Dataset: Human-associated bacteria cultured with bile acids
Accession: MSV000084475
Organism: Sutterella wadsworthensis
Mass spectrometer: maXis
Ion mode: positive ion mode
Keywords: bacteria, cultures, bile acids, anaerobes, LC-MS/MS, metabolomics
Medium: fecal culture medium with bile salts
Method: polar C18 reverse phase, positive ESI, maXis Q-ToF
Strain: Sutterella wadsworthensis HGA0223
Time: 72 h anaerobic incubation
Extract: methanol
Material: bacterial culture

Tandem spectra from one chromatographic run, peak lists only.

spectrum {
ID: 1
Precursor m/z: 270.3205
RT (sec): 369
#Ion m/z|Intensity
102.122|805
119.084|709
127.074|548
128.956|967
181.003|548
186.221|999
186.917|596
209.079|548
211.031|725
213.063|741
}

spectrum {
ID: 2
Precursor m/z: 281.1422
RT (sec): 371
#Ion m/z|Intensity
105.069|864
107.087|826
109.100|807
123.085|788
133.067|999
140.909|596
164.927|384
171.119|884
235.220|864
268.084|538
}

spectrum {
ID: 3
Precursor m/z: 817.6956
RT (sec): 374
#Ion m/z|Intensity
116.920|42
124.996|44
128.954|127
184.075|999
185.073|90
216.923|67
226.953|131
504.158|61
684.392|41
814.317|45
}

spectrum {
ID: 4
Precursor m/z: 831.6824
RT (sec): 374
#Ion m/z|Intensity
158.965|76
184.074|999
185.080|102
200.952|118
226.956|145
252.888|67
284.920|59
420.891|61
463.155|61
471.123|67
}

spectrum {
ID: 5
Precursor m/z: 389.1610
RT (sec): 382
#Ion m/z|Intensity
91.055|140
211.025|592
229.036|337
247.046|999
248.042|162
287.053|400
288.052|191
305.066|376
323.077|540
324.083|209
}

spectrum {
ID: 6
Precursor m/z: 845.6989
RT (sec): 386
#Ion m/z|Intensity
124.997|57
184.073|999
185.077|144
200.950|62
216.924|74
226.953|75
242.849|50
310.924|81
346.788|47
368.883|118
}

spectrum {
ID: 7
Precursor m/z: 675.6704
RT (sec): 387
#Ion m/z|Intensity
83.084|87
95.087|154
97.098|140
200.953|999
273.140|101
294.865|110
336.926|179
338.348|263
404.920|92
522.769|89
}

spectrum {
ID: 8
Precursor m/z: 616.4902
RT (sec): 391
#Ion m/z|Intensity
129.071|60
184.901|55
279.157|999
280.161|173
281.160|83
331.961|72
334.839|50
360.321|70
477.996|62
601.214|58
}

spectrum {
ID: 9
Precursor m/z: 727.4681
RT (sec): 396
#Ion m/z|Intensity
90.979|92
140.069|107
158.966|63
184.075|184
231.976|80
317.911|107
321.851|92
430.836|70
685.506|63
727.461|999
}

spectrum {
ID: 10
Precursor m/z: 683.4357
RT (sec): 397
#Ion m/z|Intensity
90.976|101
130.973|74
144.070|80
231.065|82
264.933|74
274.139|70
347.272|70
518.004|78
623.362|67
683.437|999
}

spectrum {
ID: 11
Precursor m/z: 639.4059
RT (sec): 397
#Ion m/z|Intensity
95.088|80
200.949|229
226.947|94
300.809|111
364.947|97
414.139|100
443.774|86
569.325|74
637.341|91
639.409|999
}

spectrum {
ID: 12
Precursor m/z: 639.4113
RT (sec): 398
#Ion m/z|Intensity
97.106|81
200.953|159
213.009|98
226.950|116
228.981|85
279.194|105
297.109|83
406.763|98
554.303|81
639.411|999
}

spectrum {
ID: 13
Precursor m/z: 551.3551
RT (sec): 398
#Ion m/z|Intensity
140.070|118
184.887|286
200.950|88
264.266|200
265.278|118
345.201|77
345.233|109
507.262|93
533.339|88
551.354|999
}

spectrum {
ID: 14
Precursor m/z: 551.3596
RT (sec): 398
#Ion m/z|Intensity
189.035|98
216.049|79
251.124|100
264.271|286
265.271|75
266.279|98
282.286|96
342.229|92
505.251|123
551.357|999
}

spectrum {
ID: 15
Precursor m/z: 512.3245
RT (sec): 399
#Ion m/z|Intensity
121.029|114
121.103|90
147.113|66
158.967|76
184.889|97
216.922|78
321.195|119
322.895|76
510.397|123
512.324|999
}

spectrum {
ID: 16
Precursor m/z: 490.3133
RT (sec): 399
#Ion m/z|Intensity
158.964|169
167.037|74
184.887|88
184.918|87
184.965|72
216.924|64
349.818|106
463.083|68
480.810|92
490.313|999
}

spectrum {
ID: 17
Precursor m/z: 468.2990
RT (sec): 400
#Ion m/z|Intensity
80.948|57
123.041|57
137.137|59
169.134|58
200.954|118
285.810|62
323.153|74
357.209|54
429.299|113
468.300|999
}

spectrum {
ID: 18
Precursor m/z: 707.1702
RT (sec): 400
#Ion m/z|Intensity
97.071|141
184.071|334
200.950|149
226.948|171
259.112|90
336.939|83
363.926|78
436.879|109
565.563|173
707.168|999
}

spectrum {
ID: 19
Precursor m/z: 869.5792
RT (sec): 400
#Ion m/z|Intensity
226.952|116
292.305|116
362.908|160
438.455|120
684.629|127
685.631|135
807.656|151
809.613|114
867.655|120
869.580|999
}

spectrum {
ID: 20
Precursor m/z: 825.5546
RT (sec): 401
#Ion m/z|Intensity
158.963|90
184.072|999
216.939|84
642.577|230
643.588|116
764.587|185
766.572|245
767.583|126
823.671|69
825.554|839
}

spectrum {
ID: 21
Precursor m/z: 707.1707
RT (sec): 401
#Ion m/z|Intensity
158.967|144
184.073|451
184.889|157
200.953|354
226.960|113
324.267|136
336.915|111
573.247|126
574.237|130
707.166|999
}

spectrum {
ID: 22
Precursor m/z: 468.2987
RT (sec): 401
#Ion m/z|Intensity
169.009|535
203.113|494
212.241|494
213.023|565
230.746|635
284.823|434
286.855|999
329.322|444
332.942|535
361.815|414
}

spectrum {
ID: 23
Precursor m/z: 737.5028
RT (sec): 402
#Ion m/z|Intensity
86.097|90
184.073|645
185.078|39
186.080|43
226.952|116
264.928|67
437.195|74
723.465|42
735.475|49
737.506|999
}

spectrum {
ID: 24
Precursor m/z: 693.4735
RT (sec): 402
#Ion m/z|Intensity
163.000|25
184.890|53
200.955|54
216.932|32
226.946|44
227.957|63
352.918|25
421.791|37
608.826|29
693.476|999
}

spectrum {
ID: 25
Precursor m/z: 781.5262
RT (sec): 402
#Ion m/z|Intensity
90.976|142
146.979|103
184.073|490
200.953|232
226.949|113
296.880|101
310.935|121
378.908|104
598.543|153
781.528|999
}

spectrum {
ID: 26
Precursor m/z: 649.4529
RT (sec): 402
#Ion m/z|Intensity
158.980|27
252.874|25
253.280|27
253.869|25
264.274|27
609.865|31
621.381|28
624.408|27
646.625|31
649.449|999
}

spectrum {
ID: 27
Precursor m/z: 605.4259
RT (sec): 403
#Ion m/z|Intensity
141.167|32
193.085|34
200.952|202
267.105|32
336.926|81
394.760|37
421.843|29
453.281|37
504.969|28
605.425|999
}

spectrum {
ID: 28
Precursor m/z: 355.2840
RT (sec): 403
#Ion m/z|Intensity
85.063|59
113.043|57
119.053|140
129.081|72
133.065|128
163.111|62
184.887|100
185.132|65
236.884|72
355.280|999
}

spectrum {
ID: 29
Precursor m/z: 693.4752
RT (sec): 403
#Ion m/z|Intensity
97.078|64
158.964|179
184.069|103
226.034|76
226.951|245
284.814|67
353.800|66
515.248|63
657.412|63
693.475|999
}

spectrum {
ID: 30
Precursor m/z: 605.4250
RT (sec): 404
#Ion m/z|Intensity
90.978|139
109.102|92
128.950|200
184.893|157
200.952|999
286.812|84
366.225|85
408.324|111
429.267|89
605.423|489
}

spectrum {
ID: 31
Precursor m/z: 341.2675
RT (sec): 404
#Ion m/z|Intensity
87.100|93
95.053|97
95.087|90
102.091|155
105.072|78
122.106|92
135.114|177
203.145|71
339.156|78
341.265|999
}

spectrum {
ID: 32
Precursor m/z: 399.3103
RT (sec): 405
#Ion m/z|Intensity
125.005|80
142.122|39
153.096|72
184.072|132
184.889|105
235.032|42
283.266|41
284.812|54
368.400|66
399.311|999
}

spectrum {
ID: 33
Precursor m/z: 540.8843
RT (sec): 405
#Ion m/z|Intensity
184.888|80
197.096|85
200.953|999
201.953|64
226.878|100
252.877|119
256.263|109
264.267|576
265.272|123
282.277|94
}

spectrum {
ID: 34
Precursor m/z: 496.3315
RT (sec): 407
#Ion m/z|Intensity
90.977|557
158.965|517
162.940|98
226.951|999
251.157|100
252.888|115
283.278|105
316.231|117
493.268|131
496.329|971
}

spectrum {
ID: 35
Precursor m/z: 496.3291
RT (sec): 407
#Ion m/z|Intensity
80.948|90
83.059|114
90.975|549
158.964|898
159.969|103
226.953|641
256.269|157
438.216|134
494.281|149
496.328|999
}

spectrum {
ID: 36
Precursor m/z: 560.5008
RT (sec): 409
#Ion m/z|Intensity
82.947|109
132.988|113
216.940|188
218.912|228
244.846|133
328.877|124
420.328|104
486.853|109
558.435|120
560.505|999
}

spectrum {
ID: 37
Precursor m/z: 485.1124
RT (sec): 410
#Ion m/z|Intensity
90.973|148
98.062|94
158.968|98
175.017|87
184.889|121
207.105|100
216.926|168
437.265|322
482.795|94
485.117|999
}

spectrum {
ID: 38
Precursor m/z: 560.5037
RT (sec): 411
#Ion m/z|Intensity
80.949|42
90.977|79
158.965|157
167.062|44
184.888|80
335.217|44
418.216|39
436.252|41
539.340|42
560.501|999
}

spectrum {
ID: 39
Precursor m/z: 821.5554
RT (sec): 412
#Ion m/z|Intensity
184.073|999
185.076|43
186.074|39
200.954|42
282.277|37
642.577|70
657.635|36
766.581|90
767.579|47
821.554|219
}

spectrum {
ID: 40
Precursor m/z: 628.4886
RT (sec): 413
#Ion m/z|Intensity
184.889|77
226.955|81
238.930|80
340.376|84
351.108|85
560.505|999
561.347|116
561.510|296
617.373|79
626.407|75
}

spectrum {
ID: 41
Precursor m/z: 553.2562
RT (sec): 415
#Ion m/z|Intensity
80.949|33
406.168|17
419.185|110
420.198|20
437.266|20
550.588|16
550.629|50
551.377|17
551.634|48
553.257|999
}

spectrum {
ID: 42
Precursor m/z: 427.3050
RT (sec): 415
#Ion m/z|Intensity
90.977|477
105.038|44
158.964|409
177.084|63
179.971|44
184.075|44
185.890|57
226.951|248
379.241|42
427.304|999
}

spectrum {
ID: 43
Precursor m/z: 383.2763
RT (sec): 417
#Ion m/z|Intensity
81.067|73
109.101|152
140.115|75
153.059|107
168.897|77
184.891|182
283.163|85
339.142|95
381.140|93
383.279|999
}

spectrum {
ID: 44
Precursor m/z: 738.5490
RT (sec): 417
#Ion m/z|Intensity
158.965|29
184.074|130
185.079|39
226.953|53
228.957|24
264.929|45
484.329|32
558.494|54
736.529|36
738.550|999
}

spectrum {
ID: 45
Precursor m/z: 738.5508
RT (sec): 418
#Ion m/z|Intensity
146.983|31
158.968|42
184.072|93
200.950|40
226.952|38
735.476|35
735.522|41
735.562|29
736.489|33
738.552|999
}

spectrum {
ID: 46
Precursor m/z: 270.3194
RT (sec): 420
#Ion m/z|Intensity
85.103|32
100.076|53
100.115|31
125.093|18
136.050|18
158.191|22
184.208|49
186.218|158
187.225|63
270.316|999
}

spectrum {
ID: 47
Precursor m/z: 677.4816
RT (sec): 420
#Ion m/z|Intensity
158.961|90
200.953|999
226.957|62
280.303|62
292.299|100
336.924|119
404.912|90
660.656|55
675.668|58
677.481|651
}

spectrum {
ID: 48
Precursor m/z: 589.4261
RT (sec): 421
#Ion m/z|Intensity
90.976|217
161.017|82
200.948|87
252.875|199
281.153|66
285.816|67
320.861|138
408.244|71
575.269|90
589.432|999
}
